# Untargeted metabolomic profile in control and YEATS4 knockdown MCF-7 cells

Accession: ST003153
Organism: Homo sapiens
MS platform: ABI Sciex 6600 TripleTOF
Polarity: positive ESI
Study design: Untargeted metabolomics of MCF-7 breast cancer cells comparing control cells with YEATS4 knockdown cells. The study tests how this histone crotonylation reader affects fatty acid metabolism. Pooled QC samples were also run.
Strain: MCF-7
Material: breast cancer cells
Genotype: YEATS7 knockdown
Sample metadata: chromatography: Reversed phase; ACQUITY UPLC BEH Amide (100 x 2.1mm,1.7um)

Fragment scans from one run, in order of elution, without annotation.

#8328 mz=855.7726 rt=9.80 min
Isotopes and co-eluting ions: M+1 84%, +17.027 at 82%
253.3135   126
270.9681   126
313.2732   66
316.7077   66
317.7090   66
317.8969   66
322.0044   66
322.1583   66
326.3592   66
328.8112   66
329.2803   66
330.3880   66
330.8250   66
331.8405   66
340.7758   66
347.7876   66
351.2927   66
355.7106   66
357.6854   66
367.0056   66
368.3448   66
370.8900   66
480.0583   126
529.0467   126
607.5468   126
623.1367   126
651.2815   66
654.1251   66
708.3621   126
749.8155   126
759.8351   126
796.8251   126
801.8196   191
819.7107   126
837.8683   126
855.7808   999

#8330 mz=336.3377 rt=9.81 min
56.0177   500
79.0523   500
95.0905   500
99.9573   500
115.0755   500
129.8561   500
130.0339   500
138.9958   500
140.1131   500
157.0502   999
166.1898   999
173.0902   500
182.8668   500
205.1556   500
207.0481   500
210.2657   500
210.8694   500
226.8741   428
227.1367   428
227.8150   500
229.7898   428
230.1223   428
231.2258   428
231.7989   500
240.0968   500
253.9222   500
255.1375   428
256.7878   500
262.1120   500
262.9317   500
293.1095   500
304.7135   500
317.9370   500
323.6533   500
326.3338   500
331.8457   500

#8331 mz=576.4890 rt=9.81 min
123.0158   500
127.1336   500
156.0058   500
165.0991   999
167.8061   500
174.1457   500
177.1687   500
200.8944   500
208.0139   500
218.8412   500
231.0827   500
239.8856   500
285.0714   500
287.2752   500
306.7284   500
312.2343   500
316.9079   500
321.2558   500
329.3568   500
331.1548   500
335.8643   500
336.7097   500
341.2559   500
344.3288   500
348.2281   500
355.9519   500
370.8332   500
392.3126   500
394.4003   500
396.6894   500
416.7774   500
447.2778   500
470.6944   500
473.1582   500
481.0072   500
531.4285   999

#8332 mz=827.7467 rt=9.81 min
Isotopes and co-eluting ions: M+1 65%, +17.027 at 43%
145.0957   500
152.1263   500
178.1709   500
183.1101   500
187.1217   500
188.1882   500
193.9029   500
202.9654   500
211.2614   500
222.9707   999
303.9681   500
306.1749   500
307.1593   500
307.9036   500
318.9903   500
321.6817   500
325.8592   500
357.8396   500
360.3376   500
407.8144   500
410.8567   500
426.4269   500
427.2195   500
430.0564   999
430.7357   500
435.7701   500
436.9737   500
439.6541   500
443.0938   500
531.6099   500
538.4722   500
539.9147   500
551.2164   500
553.0459   500
555.8521   500
560.6935   999

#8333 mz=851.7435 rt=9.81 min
189.9545   187
202.7652   187
224.9140   187
241.1235   375
242.7236   187
254.9422   187
259.1376   187
267.8563   187
272.3394   187
277.1637   187
279.9879   187
283.7418   187
286.8514   187
293.3140   187
296.0885   187
327.1569   375
327.9784   187
328.1668   187
344.9498   375
438.2467   187
443.2684   187
444.3935   187
445.5319   187
459.1071   187
471.4601   187
487.5421   187
517.2275   187
517.6815   187
549.5086   187
551.5332   187
552.5139   187
554.3157   187
578.5640   562
725.9565   375
815.8003   375
851.7484   999

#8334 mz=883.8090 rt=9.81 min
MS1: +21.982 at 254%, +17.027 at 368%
142.9940   500
143.9384   500
178.1221   500
195.7940   500
197.2223   500
205.0832   500
209.2298   500
222.8679   500
231.8267   500
240.9839   500
242.2050   500
257.9670   500
266.9807   500
284.8246   500
289.1673   500
292.1190   500
312.9325   500
419.1651   500
423.7611   500
458.3215   500
462.4557   500
474.7982   500
481.9724   500
486.4008   500
500.4547   500
548.9619   500
550.5765   500
552.8873   500
563.0253   500
564.5403   500
566.5289   500
572.0381   500
667.6661   500
706.3475   500
708.8634   500
847.8482   999

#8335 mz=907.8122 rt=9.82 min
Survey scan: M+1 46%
145.1532   47
154.1140   47
165.0160   47
185.0416   93
196.2367   47
219.7444   47
249.8939   47
272.7338   93
298.9149   47
317.6739   93
361.2479   47
366.1042   47
392.4072   47
422.0675   47
426.1715   47
429.1039   47
444.7313   47
455.2218   47
476.5668   47
477.3249   47
481.8830   47
488.7375   47
526.1962   47
548.3693   47
566.3315   93
595.6204   47
605.5670   47
608.1878   47
634.4524   47
648.5908   47
713.7323   47
719.0624   47
743.9890   47
811.8472   186
883.8110   93
907.8074   999

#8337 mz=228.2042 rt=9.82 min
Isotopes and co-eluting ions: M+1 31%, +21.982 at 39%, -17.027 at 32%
45.0344   171
55.0542   341
57.0703   171
67.0565   341
69.0750   171
81.0731   341
83.0911   171
93.0704   171
95.0864   999
97.0866   171
107.0771   89
107.9762   89
109.1022   260
110.0732   171
112.0652   171
113.0478   89
116.1303   89
119.0578   89
122.1025   89
123.1249   89
126.8944   89
128.1243   89
132.8228   89
133.0999   89
133.9427   89
134.0582   89
135.0918   89
137.0443   89
138.0976   89
140.8661   89
141.0363   89
142.9504   89
144.0008   89
148.1776   89
153.9727   89
183.0968   171

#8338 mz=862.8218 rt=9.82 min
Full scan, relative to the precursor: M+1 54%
240.9425   500
247.1224   500
262.0847   500
314.8398   262
321.8179   262
323.7317   262
335.8103   262
338.1502   262
339.3504   262
340.6876   262
341.9729   262
343.3725   262
343.7111   262
346.1411   262
346.2535   262
374.8331   262
378.1572   262
378.7231   262
378.8353   262
382.0589   262
515.5861   500
563.5358   761
577.5573   500
591.5391   761
644.0748   500
652.4765   500
671.9145   262
675.5148   262
675.9423   262
676.4283   262
677.0132   262
808.7710   500
826.8118   500
845.7953   500
847.6151   500
862.8257   999

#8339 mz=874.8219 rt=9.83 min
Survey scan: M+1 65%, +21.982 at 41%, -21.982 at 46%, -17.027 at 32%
79.0898   172
175.2119   172
232.7585   172
247.1644   172
263.2440   172
305.2903   172
311.2542   90
311.8843   90
312.2791   90
312.7238   90
313.2708   90
316.3953   90
316.9504   90
317.0881   90
318.7118   90
319.7312   90
325.8922   90
331.1063   90
349.0652   172
356.3339   90
356.7425   90
358.0364   90
360.1243   90
371.1933   172
533.2899   172
563.0822   172
575.5325   598
577.5302   524
600.5215   172
601.5585   344
603.5526   344
804.8430   172
829.7199   172
857.8091   172
857.9366   172
874.8304   999

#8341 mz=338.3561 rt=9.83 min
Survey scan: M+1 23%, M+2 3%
43.0535   108
46.0664   142
55.0563   393
57.0703   467
67.0542   234
69.0727   870
71.0868   539
72.0808   247
81.0705   623
83.0873   999
85.1029   142
86.0624   295
93.0717   180
95.0864   572
97.1046   982
100.0782   281
101.0662   108
107.0887   227
109.1007   515
111.1196   250
114.0962   180
121.1045   281
123.1249   108
125.0992   180
128.1116   200
135.1196   549
139.1151   108
142.1282   108
149.1389   142
156.1427   108
163.1492   180
167.1460   108
182.0923   108
183.0912   142
303.3241   142
338.3544   142

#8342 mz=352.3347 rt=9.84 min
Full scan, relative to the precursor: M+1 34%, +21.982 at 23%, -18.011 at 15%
46.0664   656
77.0780   656
78.9836   656
81.0731   999
95.0878   656
102.0917   656
121.1029   656
132.0546   343
133.0156   343
135.1212   343
136.0819   343
137.0459   343
140.1165   343
140.8727   343
141.0947   343
142.1282   343
144.0109   343
147.1223   343
149.0874   343
159.0644   343
161.9631   343
177.8241   343
178.0509   656
180.0744   343
181.8894   343
182.1340   343
183.0759   343
186.0314   656
186.1541   343
186.9853   343
193.0272   343
254.0992   656
282.1721   656
297.3038   656
334.1924   656
338.2148   656

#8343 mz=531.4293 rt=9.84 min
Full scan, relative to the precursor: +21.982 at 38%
57.0745   166
71.0856   219
73.0313   166
85.1042   219
97.1019   109
99.1189   109
105.0033   999
109.1051   109
111.1181   109
113.0493   109
123.0127   109
149.9002   57
153.1699   57
156.1024   57
157.1929   57
161.0415   57
181.8022   57
184.0375   57
186.1905   57
197.0921   57
202.0834   57
202.9314   57
207.0603   57
209.1383   57
303.0256   57
304.1299   57
310.8427   57
316.0454   57
316.8304   57
317.3033   57
345.2266   166
384.0118   57
390.0529   57
390.6637   57
449.4651   109
513.0969   109

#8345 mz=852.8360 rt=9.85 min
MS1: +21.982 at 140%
46.0692   368
53.0764   368
109.0771   368
139.1217   368
146.8717   368
149.8691   368
160.9772   368
168.0610   368
242.7410   368
316.3575   368
321.6840   184
322.1429   184
372.1304   368
433.3528   368
450.8781   368
475.5331   368
502.4717   368
551.5328   920
552.5267   736
561.7219   368
565.5421   368
578.5366   368
579.5546   999
606.5595   368
606.7119   368
625.1094   368
665.3292   368
675.9600   368
676.8116   368
692.4617   368
700.2905   368
754.1699   368
780.7367   368
783.2047   368
813.2649   368
852.8310   999

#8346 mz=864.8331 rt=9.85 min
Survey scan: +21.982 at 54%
76.9485   400
134.9578   400
233.0178   400
273.8953   400
274.8870   400
283.3487   400
343.1223   400
350.8764   200
352.7717   400
353.1810   400
369.8890   200
374.7267   200
376.1073   200
389.3145   400
451.6514   400
466.4868   400
499.1003   400
513.9053   400
516.5211   400
537.5168   400
550.3190   400
562.6982   400
563.5386   400
565.5455   599
577.5568   799
579.5241   400
591.5625   599
605.5562   400
627.2722   400
635.7766   400
637.8477   400
670.7778   400
757.4965   400
812.5717   400
827.3770   400
864.8282   999

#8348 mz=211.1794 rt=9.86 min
48.0561   500
56.0471   999
59.0512   500
60.0533   999
67.0449   500
69.0691   500
72.0223   500
74.8876   500
78.0818   500
79.0572   999
82.0643   999
91.0504   500
93.0716   500
96.0825   999
107.0886   999
111.0735   500
114.0556   500
123.0858   500
138.0512   500
141.0712   500
151.1294   500
151.9650   500
157.9619   500
165.0990   500
166.0918   500
169.0901   500
181.9518   500
182.8078   500
183.1480   500
184.0831   500
192.7831   500
193.1403   500
194.0789   999
195.0807   500
196.7882   500
198.2379   500

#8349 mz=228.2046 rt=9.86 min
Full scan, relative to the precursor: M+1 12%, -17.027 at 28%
55.0562   341
58.9044   171
67.0564   999
67.8933   171
69.0703   171
71.0761   171
79.0560   341
81.0730   512
83.0898   341
91.0571   171
93.0716   171
95.0863   853
97.1046   171
103.0381   171
107.0843   171
108.1032   171
109.1035   682
112.0458   171
119.0899   341
122.0527   171
133.1095   171
142.8310   171
146.8564   171
149.0599   171
151.1139   171
155.9934   171
157.0589   171
165.8384   146
168.1084   171
169.9263   171
182.0694   171
193.8832   171
195.8902   171
213.9148   171
224.9180   171
225.8802   171

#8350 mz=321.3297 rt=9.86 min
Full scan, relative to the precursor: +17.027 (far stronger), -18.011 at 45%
59.9858   500
81.0629   500
91.0611   500
95.0891   999
101.0704   500
109.1021   500
111.0439   500
119.0930   500
121.1059   500
125.1274   500
125.9210   500
149.0255   500
171.0585   999
180.1478   500
196.2504   500
201.2291   500
202.8672   500
203.2116   428
204.2426   428
204.9261   428
206.7549   428
207.9428   428
217.9521   500
219.2695   500
219.7464   428
220.0652   428
231.1338   500
237.1420   500
250.8833   500
251.9240   500
258.8841   500
261.0049   500
268.0724   500
276.8501   500
301.7838   500
314.3535   500

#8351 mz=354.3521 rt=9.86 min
59.0491   198
62.9306   298
101.0633   198
128.1067   99
133.1030   99
133.8401   99
136.0719   99
137.0837   99
139.0355   99
139.9816   99
144.0513   99
144.8384   198
147.1239   99
149.0273   99
151.1156   99
151.9304   99
155.0470   99
161.1216   99
161.8145   99
162.0613   198
171.9640   198
172.1355   99
172.9514   99
174.8362   99
181.9158   99
182.0902   198
186.7776   198
187.0793   99
193.9987   99
239.0851   198
285.9118   999
312.1596   198
313.9250   198
325.1921   198
340.9312   397
341.9128   496

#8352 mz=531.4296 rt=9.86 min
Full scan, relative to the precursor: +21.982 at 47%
51.9824   150
57.0702   301
71.0844   376
73.0301   301
83.0872   150
85.1067   150
105.0018   999
123.0110   226
153.1019   150
171.9511   75
172.9403   75
175.9268   75
222.1780   75
223.1616   75
224.8632   75
227.7915   75
234.9095   75
237.0598   75
240.1053   75
241.0972   75
247.2062   75
250.9256   75
253.7676   75
254.9645   75
256.2137   75
264.2732   150
283.3038   150
310.9168   150
345.2211   301
360.3907   75
430.8755   75
431.3132   75
431.9614   75
432.1717   75
432.7123   75
531.4282   150

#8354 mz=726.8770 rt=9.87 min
45.0155   500
62.9540   500
141.1714   500
153.9117   500
261.9845   500
301.1446   262
301.3325   262
305.2141   262
306.2928   262
307.0041   262
311.1301   262
311.8891   262
313.0443   262
313.8654   262
316.9253   262
317.2256   262
320.0956   262
323.0391   262
324.9009   262
343.3749   262
346.9598   262
347.3867   262
347.9029   262
349.7980   262
368.2072   500
397.0421   500
448.9109   500
453.3735   500
507.9620   500
525.9898   500
574.1508   262
574.8548   262
628.3430   500
630.8925   999
708.8820   500
726.8805   999

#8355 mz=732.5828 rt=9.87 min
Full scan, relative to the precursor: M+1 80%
55.0750   198
184.0755   528
204.8558   104
221.1612   104
224.0254   104
227.0350   104
231.0356   104
239.2395   104
241.7873   104
243.2230   104
245.8624   104
249.1723   104
254.8120   104
255.1756   104
321.1777   198
396.4318   104
397.9583   104
398.9795   104
399.3473   104
401.9944   104
405.3488   104
408.1691   104
473.5495   198
519.0316   198
524.0191   104
525.8480   104
528.2323   104
528.9269   104
529.7547   104
533.0560   104
533.9031   104
535.4402   104
537.2531   104
621.3871   198
634.8169   198
732.5865   999

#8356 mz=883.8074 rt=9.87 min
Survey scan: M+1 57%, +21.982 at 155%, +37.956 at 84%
393.7613   122
440.0785   64
441.2940   64
441.7990   64
442.9724   64
446.6716   64
447.8753   64
448.7293   64
450.2340   64
451.8069   64
452.1534   64
452.4254   64
454.0231   64
459.3028   64
460.4993   64
463.2327   64
463.7985   64
465.7678   64
467.1580   64
467.4527   64
467.6989   64
469.4877   64
472.8555   64
474.8134   64
476.1249   64
476.3795   64
477.4875   64
478.3846   64
482.8737   64
483.2258   64
691.0980   122
701.0274   122
761.0168   122
847.7375   122
866.0151   122
883.8149   999

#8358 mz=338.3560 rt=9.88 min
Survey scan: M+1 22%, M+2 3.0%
43.0554   194
55.0542   250
57.0702   675
67.0564   162
69.0727   877
71.0868   622
72.0832   74
79.0548   97
81.0718   530
83.0885   999
85.1029   185
86.0650   123
93.0717   229
95.0877   550
97.1046   736
100.0796   574
107.0872   606
109.1036   400
111.1180   412
114.0947   291
121.1013   345
123.1171   148
125.1007   236
128.1115   123
135.1196   319
137.1380   97
139.1134   157
142.1265   123
149.1371   370
163.1510   141
177.1686   97
183.0873   97
233.2346   97
303.3142   97
321.3238   130
338.3543   157

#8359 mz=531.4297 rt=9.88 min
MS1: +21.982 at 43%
42.9908   115
57.0702   176
69.0692   176
71.0879   291
73.0313   176
75.9679   115
83.0898   176
85.1029   230
89.0076   115
97.1018   176
99.1217   115
105.0047   999
107.0829   115
111.1195   176
113.1314   115
121.1029   115
123.0157   291
127.1525   115
162.9177   115
169.2017   176
177.1630   115
192.9842   115
221.8661   60
222.0106   60
222.1320   60
226.0281   60
228.7960   60
234.8967   60
241.0165   60
273.1935   176
318.7844   115
345.2343   176
442.7743   115
454.3945   115
514.4154   115
531.4251   115

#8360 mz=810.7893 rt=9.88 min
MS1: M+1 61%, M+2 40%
230.1606   283
378.7996   283
399.8474   149
400.4855   283
412.1823   149
413.7045   149
415.0262   149
419.3347   149
420.7173   149
423.9259   149
427.7163   149
430.9894   149
431.8768   149
432.4465   149
438.1113   149
439.0472   149
439.7248   149
450.0372   149
450.6784   149
452.8650   149
455.3596   149
457.8642   149
480.2214   149
484.5242   283
509.4644   283
523.4948   567
537.5137   999
551.5199   716
559.8683   283
565.5491   432
612.1208   283
618.3011   283
699.2276   283
756.7659   283
761.9748   283
762.3240   283

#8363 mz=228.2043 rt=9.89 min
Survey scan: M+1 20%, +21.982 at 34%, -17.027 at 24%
40.0322   333
43.0175   333
55.0562   666
57.0755   333
67.0576   999
69.0703   666
71.0322   333
74.0412   333
79.0298   333
81.0730   999
83.0847   999
84.0418   333
95.0918   666
97.9846   333
105.0796   333
107.0945   333
109.1021   666
116.0469   666
119.0930   666
123.1249   333
123.9825   333
124.1046   333
136.8945   333
150.0602   333
167.0714   666
168.1120   333
174.1234   333
176.9050   285
177.0134   285
177.8502   285
178.9803   285
179.8235   285
187.1985   333
207.1998   333
212.9479   333
223.8234   333

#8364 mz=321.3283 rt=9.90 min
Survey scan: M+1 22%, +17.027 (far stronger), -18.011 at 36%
46.8999   500
50.0095   500
61.0935   500
62.9652   500
66.0281   500
67.0564   999
69.0715   999
74.9412   500
83.0847   500
94.0177   500
97.1018   999
99.0895   500
107.0596   500
111.1106   500
142.0444   500
147.0540   500
149.0290   999
153.8262   500
155.1415   500
166.1118   500
172.1005   500
177.8333   500
183.8639   500
192.1865   500
202.0374   500
204.0560   500
211.8030   500
224.9328   500
241.0187   500
243.1594   500
254.7896   500
258.7101   500
267.2195   500
268.8324   500
291.2093   500
307.0754   999

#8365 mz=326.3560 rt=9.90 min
57.0713   400
59.0512   400
74.0593   400
87.0443   400
98.9902   999
117.0954   200
122.1599   200
125.0567   200
125.8816   200
127.0416   400
129.1236   200
138.8483   200
141.1681   200
143.0730   400
146.9757   200
148.8901   200
151.8213   200
153.0741   200
155.1818   200
156.8670   200
164.1127   200
164.9293   200
166.0557   200
170.8233   200
171.1854   200
174.0492   200
175.9063   200
182.1035   200
186.0696   200
187.8798   200
188.8365   200
192.2410   200
213.1161   200
281.9713   200
298.2785   400
326.3540   799

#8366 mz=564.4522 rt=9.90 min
89.0606   500
111.1195   500
120.9993   999
188.0725   250
191.1067   250
191.9936   250
193.0173   250
194.0438   250
287.2608   500
289.1910   500
292.8568   250
296.0787   250
299.6928   500
300.0481   250
303.1918   250
304.7698   250
305.9191   250
308.0613   250
308.2439   250
309.2143   250
314.8695   250
315.1564   250
315.8653   250
316.0602   250
316.9052   250
319.7587   250
320.0453   250
321.0139   250
323.0947   250
329.9742   250
332.6678   250
341.3414   500
371.4287   500
484.8583   500
537.9113   500
547.3494   500

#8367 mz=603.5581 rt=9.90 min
117.9669   999
183.2147   999
209.8135   500
216.1591   500
245.0477   999
247.2460   999
251.2865   500
252.0646   500
252.2119   500
256.7945   500
259.9865   500
260.7916   500
265.2635   999
271.2087   500
271.8640   500
276.0300   500
277.3368   500
283.7322   500
284.0590   500
290.3489   500
291.1086   500
300.9568   500
305.8699   500
306.1797   500
374.9146   999
455.9836   999
481.8273   999
485.3040   500
491.7183   500
493.1872   500
493.8116   500
494.3458   500
503.6823   500
510.3942   500
510.9373   500
512.8547   500

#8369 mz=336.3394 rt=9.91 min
85.9033   999
146.9517   999
154.9664   999
187.2234   999
190.2449   999
200.0009   999
227.8126   856
230.1924   856
231.0290   856
231.2470   856
231.7345   856
233.1250   856
233.7692   999
234.0852   856
235.2585   856
235.8495   856
237.1462   856
239.0502   856
242.7759   856
242.9533   856
245.8512   856
246.0827   856
246.8549   856
248.7353   856
250.0536   856
256.8799   856
263.8369   856
266.2828   856
267.6997   856
267.9044   856
268.0723   856
269.2886   856
274.3350   999
287.7659   999
307.1295   999
317.3005   999

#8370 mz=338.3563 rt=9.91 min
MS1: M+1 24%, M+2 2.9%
43.0544   391
44.0141   157
55.0562   235
57.0712   313
67.0575   157
69.0714   585
71.0867   451
72.0843   235
79.0547   157
81.0730   313
83.0872   848
84.0855   157
85.1041   235
86.0636   157
93.0716   313
95.0877   391
97.1045   999
100.0795   235
107.0901   313
109.1050   313
111.0854   235
114.0946   313
121.1059   693
123.1217   235
125.1007   157
128.1098   235
135.1227   391
139.1200   313
142.1314   157
149.1388   391
153.1262   157
156.1461   157
163.1544   235
254.2894   235
303.3140   235
338.3566   235

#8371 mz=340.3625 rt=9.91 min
69.0738   999
71.0867   999
79.0547   999
81.0755   999
83.0898   999
86.1079   999
90.0580   999
96.0934   999
97.1031   999
99.0866   500
102.0831   500
103.9044   500
113.1359   500
115.0890   500
117.1242   500
120.8802   500
125.0724   500
126.0187   500
135.1015   500
137.1346   500
149.1319   500
149.9568   500
167.0240   500
178.0638   500
182.0390   500
185.0931   500
186.8217   500
196.0004   500
196.7744   500
197.1866   500
206.7629   500
207.1086   500
223.9873   999
247.2569   500
253.0158   500
253.8033   500

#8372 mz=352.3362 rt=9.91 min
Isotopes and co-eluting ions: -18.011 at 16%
67.0564   999
119.9533   500
121.9875   500
132.8291   500
136.0703   500
139.8852   500
159.0270   500
163.1670   500
164.8210   500
165.0141   500
166.8025   500
169.8914   500
171.7982   500
178.0563   500
179.8932   500
180.0648   500
194.9943   500
195.9531   500
196.1381   500
196.8355   500
197.0366   999
199.2285   500
201.1613   500
211.2632   500
212.0914   500
220.1027   500
220.8268   500
227.1873   999
242.1654   500
244.8958   500
290.0806   500
290.3272   500
296.0302   500
300.2768   500
300.7007   500
303.7866   500

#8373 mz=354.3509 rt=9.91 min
62.9305   197
69.0726   492
97.1018   197
121.0007   98
123.0936   98
127.8952   98
128.9607   98
133.0430   98
134.0646   98
135.1244   98
137.0655   98
137.8416   98
138.0974   98
139.0968   98
140.0265   98
149.0169   98
150.9187   98
151.8438   98
153.0584   197
154.8090   98
156.1496   98
158.8339   98
161.1305   98
162.0452   98
164.1144   98
166.0701   98
190.0899   197
222.2639   98
226.1801   98
229.8812   98
240.8724   197
285.9070   999
288.0544   197
312.9098   197
313.9125   295
341.9361   295

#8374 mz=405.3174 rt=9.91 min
113.0312   500
121.0100   500
135.0051   500
137.9340   500
144.0344   500
149.0255   999
150.0567   999
150.9394   500
157.1275   500
162.0559   500
167.0277   500
169.1467   500
169.8621   500
171.0272   500
184.9918   500
194.9845   500
201.0078   500
223.2518   500
224.1556   500
224.9939   500
228.1373   500
233.0778   500
233.2302   500
243.9686   500
254.0205   500
255.7347   500
259.7440   500
261.1978   500
269.0120   500
280.8914   500
282.0585   500
284.9596   500
290.0327   500
296.1801   500
300.1551   500
306.0246   500

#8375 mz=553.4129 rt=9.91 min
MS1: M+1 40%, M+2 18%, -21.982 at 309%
166.9369   144
179.9686   144
187.8142   144
221.1381   144
230.1903   144
231.8072   144
233.0349   144
237.1116   144
248.7708   144
252.8571   144
254.0340   144
255.7392   144
259.7802   144
259.9977   144
261.1956   144
281.3249   287
282.9774   287
284.8671   144
287.9876   144
293.2921   144
297.6816   144
298.2929   144
299.7875   144
301.2005   144
302.9298   144
304.7769   144
304.8849   144
307.7381   144
308.0389   144
309.8496   144
313.1933   999
339.8318   287
397.7226   287
484.9416   287
514.9507   287
523.4044   287

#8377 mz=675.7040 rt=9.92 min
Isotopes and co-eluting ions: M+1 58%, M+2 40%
44.9429   108
93.1272   108
155.9301   108
169.9537   108
191.0852   108
202.1711   108
237.2826   108
240.2337   108
250.1203   108
276.2330   108
321.3235   269
338.3541   999
356.1027   108
369.2675   108
379.1632   108
425.9507   54
426.3829   54
426.7632   54
427.1901   54
428.7455   54
428.9318   54
429.1268   54
432.1161   54
432.7444   54
434.8665   54
435.5174   54
465.3854   108
481.4908   108
496.6824   108
507.0435   108
547.5398   108
560.1373   108
580.8577   108
595.8736   108
609.5292   108
639.8225   108

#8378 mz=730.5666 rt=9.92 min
86.0975   192
101.9156   192
133.0949   192
144.8553   192
152.0846   192
160.1188   192
184.0830   287
192.1903   192
197.2221   192
200.9162   192
298.2274   96
361.8675   192
440.7359   192
452.7121   96
453.9330   96
454.8407   192
455.2574   96
456.0524   96
456.1994   96
457.4791   96
458.5197   96
458.8267   96
460.3361   96
469.8376   192
532.9420   192
610.9075   192
616.8339   287
632.8068   383
643.1506   192
650.7968   192
676.8297   192
694.6451   192
713.5777   192
715.4184   192
716.4638   192
730.5751   999
